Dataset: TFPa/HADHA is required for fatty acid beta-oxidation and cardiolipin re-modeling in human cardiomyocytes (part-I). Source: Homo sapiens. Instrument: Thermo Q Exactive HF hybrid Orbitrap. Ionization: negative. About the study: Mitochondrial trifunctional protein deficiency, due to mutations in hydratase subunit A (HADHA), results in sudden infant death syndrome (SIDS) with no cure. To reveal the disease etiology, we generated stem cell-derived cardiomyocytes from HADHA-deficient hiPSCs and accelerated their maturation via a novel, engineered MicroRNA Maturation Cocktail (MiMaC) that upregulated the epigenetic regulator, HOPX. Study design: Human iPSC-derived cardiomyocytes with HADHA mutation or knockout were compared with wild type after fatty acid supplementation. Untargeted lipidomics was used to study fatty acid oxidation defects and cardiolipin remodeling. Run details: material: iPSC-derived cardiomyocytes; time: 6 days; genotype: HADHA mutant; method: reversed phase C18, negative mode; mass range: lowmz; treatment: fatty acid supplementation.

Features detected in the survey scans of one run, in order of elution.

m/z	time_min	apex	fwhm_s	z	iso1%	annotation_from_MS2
127.0001	8.88	2.8e6	5	-	-
115.9195	8.94	1.1e6	3	-	-
100.9324	8.95	4.4e6	22	-	-
127.0001	8.95	3.3e6	5	1	4
217.0025	8.95	2.8e6	286	-	-
367.2441	8.95	2.8e6	88	1	22
146.9649	8.95	1.4e6	9	-	-
239.0595	8.96	1.2e6	4	-	-
115.9195	9.02	1.1e6	5	-	-
127.0001	9.05	3.1e6	2	-	-
127.0001	9.12	3.3e6	6	-	-
127.0001	9.18	3.1e6	2	-	-
146.9649	9.21	1.3e6	11	-	-
146.9649	9.24	1.3e6	4	-	-
127.0001	9.25	3.7e6	4	-	-
115.9195	9.32	1.1e6	5	-	-
112.9844	9.34	1.1e6	16	-	-
115.9195	9.39	1.1e6	2	-	-
115.9195	9.50	1.2e6	6	-	-
112.9844	9.58	1.2e6	4	-	-
127.0001	9.59	3.8e6	14	-	-
115.9195	9.60	1.2e6	2	-	-
112.9844	9.62	1.1e6	8	-	-
127.0001	9.67	3.8e6	6	-	-
127.0001	9.72	3.8e6	2	-	-
100.9324	9.73	4.6e6	32	-	-
127.0001	9.75	3.7e6	3	-	-
112.9844	9.80	1.1e6	7	-	-
100.9324	9.80	4.6e6	11	-	-
127.0001	9.85	4.0e6	3	-	-
115.9195	9.89	1.3e6	7	-	-
112.9844	9.90	1.2e6	4	-	-
127.0001	9.93	4.0e6	4	-	-
127.0001	10.00	4.0e6	3	1	5
100.9324	10.00	4.8e6	14	-	-
158.9745	10.01	7.7e6	80	-	-
115.9195	10.02	1.4e6	13	-	-
127.0001	10.08	4.1e6	5	-	-
127.0001	10.10	3.9e6	2	-	-
112.9844	10.17	1.3e6	7	-	-
127.0001	10.22	4.5e6	5	-	-
127.0001	10.27	4.8e6	7	-	-
112.9843	10.27	1.3e6	1	-	-
100.9324	10.27	4.2e6	11	-	-
115.9195	10.27	1.1e6	4	-	-
112.9844	10.36	1.4e6	11	-	-
146.9649	10.38	3.2e6	16	-	-
127.0001	10.39	4.7e6	3	-	-
127.0001	10.42	4.9e6	2	-	-
127.0001	10.48	4.6e6	3	-	-
100.9324	10.49	4.6e6	8	-	-
115.9195	10.49	1.2e6	13	-	-
127.0001	10.51	5.0e6	6	-	-
112.9844	10.51	1.5e6	8	-	-
100.9323	10.57	3.7e6	2	-	-
112.9844	10.58	1.4e6	3	-	-
100.9324	10.60	4.2e6	5	-	-
112.9844	10.62	1.3e6	2	-	-
146.9649	10.65	2.8e6	5	-	-
127.0001	10.68	5.4e6	7	-	-
112.9844	10.68	1.8e6	4	1	2
100.9323	10.70	2.8e6	2	-	-
202.9868	10.71	1.8e6	205	-	-
463.3284	10.72	3.7e6	20	-	-
112.9844	10.72	1.9e6	2	-	-
115.9195	10.76	1.2e6	7	-	-
112.9844	10.79	1.3e6	3	-	-
100.9323	10.79	4.2e6	7	-	-
127.0001	10.82	5.2e6	5	-	-
112.9844	10.85	1.4e6	5	-	-
115.9195	10.88	1.1e6	3	-	-
115.9195	10.91	1.1e6	2	-	-
112.9844	10.97	1.4e6	6	-	-
127.0001	10.97	4.9e6	6	-	-
158.9745	10.98	7.9e6	17	1	3
115.9195	11.00	1.4e6	9	-	-
100.9324	11.03	5.2e6	14	-	-
127.0001	11.04	5.2e6	2	-	-
146.9649	11.04	3.4e6	5	-	-
112.9844	11.04	1.5e6	6	-	-
112.9844	11.10	1.7e6	9	-	-
115.9195	11.13	1.1e6	4	-	-
127.0001	11.22	4.9e6	4	-	-
127.0001	11.26	5.2e6	5	-	-
159.9746	11.26	1.1e6	26	-	-
112.9845	11.30	1.3e6	3	-	-
115.9195	11.33	1.7e6	3	-	-
100.9324	11.33	6.3e6	22	-	-
115.9195	11.35	1.4e6	9	-	-
158.9745	11.40	9.2e6	26	1	3
127.0001	11.40	5.0e6	6	-	-
112.9844	11.44	1.5e6	6	-	-
115.9195	11.50	1.7e6	2	-	-
100.9324	11.50	6.2e6	4	-	-
146.9649	11.50	2.0e6	13	-	-
127.0001	11.55	6.4e6	9	-	-
112.9844	11.55	2.0e6	4	-	-
391.2887	11.60	3.8e7	14	1	24
244.0645	11.60	5.9e6	5	1	8
184.0428	11.60	3.3e6	5	1	8
377.2729	11.60	1.8e7	112	1	22
127.0001	11.60	7.0e6	6	-	-
230.0487	11.60	3.1e6	6	1	7
112.9844	11.60	2.2e6	5	-	-
358.1513	11.60	1.6e6	13	1	19
491.3597	11.67	3.1e6	5	-	-
115.9197	11.70	1.3e6	4	-	-
159.9747	11.79	1.1e6	7	-	-
115.9197	11.82	1.6e6	2	-	-
100.9324	11.93	8.7e6	29	-	-
505.3755	11.93	7.6e6	22	1	34	C27H53O8-
367.2441	11.93	4.4e6	33	1	22
127.0001	11.93	4.2e6	4	-	-
115.9195	11.93	2.1e6	8	-	-
419.3201	11.93	1.9e6	64	1	33
449.3127	11.93	1.9e6	20	1	33
159.9746	11.93	1.5e6	9	-	-
464.3308	11.93	1.4e6	7	-	-
139.0059	11.93	1.4e6	15	-	-
101.9325	11.93	1.2e6	6	-	-
393.2953	11.93	1.1e6	12	-	-
127.0001	11.95	3.7e6	14	-	-
159.9746	11.98	1.2e6	2	-	-
115.9195	12.08	2.0e6	8	-	-
139.0059	12.08	1.7e6	9	-	-
101.9325	12.08	1.1e6	17	-	-
115.9195	12.11	1.5e6	2	-	-
115.9197	12.16	1.9e6	2	-	-
159.9746	12.30	1.3e6	21	-	-
1025.9651	12.33	5.2e6	2	1	82
146.9649	12.33	3.7e6	26	-	-
139.0060	12.35	2.8e6	8	-	-
159.9746	12.35	1.4e6	4	-	-
139.0059	12.43	2.4e6	2	-	-
139.0060	12.47	2.6e6	3	-	-
293.1759	12.47	1.6e6	42	-	-
159.9746	12.50	1.5e6	6	-	-
139.0060	12.52	2.4e6	3	-	-
101.9325	12.52	1.6e6	6	-	-
115.9195	12.52	3.4e6	12	-	-
116.9273	12.53	1.9e6	17	-	-
434.3387	12.54	2.1e6	25	-	-
283.2643	12.56	9.7e6	49	1	20
433.3356	12.56	8.0e6	25	-	-
255.2329	12.56	7.7e6	49	1	20
115.9195	12.56	6.2e6	3	-	-
139.0060	12.56	1.9e6	4	-	-
286.1117	12.56	1.2e6	32	1	16
101.9325	12.60	3.0e6	3	1	8
115.9195	12.61	5.6e6	3	-	-
158.9745	12.65	4.0e7	14	1	3
115.9195	12.65	6.7e6	3	-	-
288.0307	12.65	6.1e6	19	-	-
159.9746	12.65	4.2e6	10	-	-
287.9944	12.65	4.1e6	20	1	14
101.9325	12.65	3.7e6	4	-	-
156.9801	12.65	2.2e6	14	-	-
243.9530	12.65	1.9e6	10	-	-
100.9324	12.65	2.7e7	14	-	-
200.8583	12.65	1.1e6	9	-	-
102.9307	12.65	1.1e6	5	-	-
158.9382	12.68	1.6e6	11	-	-
134.0461	12.68	1.1e6	29	-	-
244.0646	12.68	3.3e6	4	1	9
184.0428	12.68	1.7e6	4	1	9
112.9843	12.69	2.5e6	1	-	-
230.0488	12.69	1.6e6	3	1	7
127.0001	12.70	2.0e7	2	1	3
276.9918	12.70	4.2e6	2	1	6
358.9951	12.70	3.4e6	2	1	9
344.9793	12.70	3.1e6	2	-	-
101.9325	12.70	2.9e6	5	-	-
262.9762	12.70	2.6e6	2	-	-
373.0106	12.70	2.2e6	2	-	-
426.9824	12.70	1.9e6	1	-	-
440.9982	12.70	1.5e6	1	-	-
194.9880	12.70	1.4e6	2	-	-
508.9855	12.70	1.2e6	1	-	-
412.9668	12.70	1.2e6	1	-	-
494.9701	12.70	1.1e6	1	-	-
141.0158	12.71	6.7e7	2	1	4
291.0075	12.71	4.3e6	2	1	7
223.0197	12.71	3.4e6	2	-	-
217.0026	12.71	2.5e6	3	1	8
209.0040	12.71	2.4e6	2	1	6
305.0232	12.71	2.4e6	2	1	8
234.9756	12.72	1.6e6	3	-	-
115.9195	12.72	4.9e6	4	-	-
114.9351	12.74	1.9e6	5	-	-
146.9649	12.81	2.8e6	15	-	-
159.9747	12.81	1.3e6	5	-	-
212.0700	12.86	1.6e6	4	-	-
100.9324	12.94	2.5e6	2	-	-
100.9324	12.97	2.0e6	2	-	-
127.0004	12.97	1.0e6	2	-	-
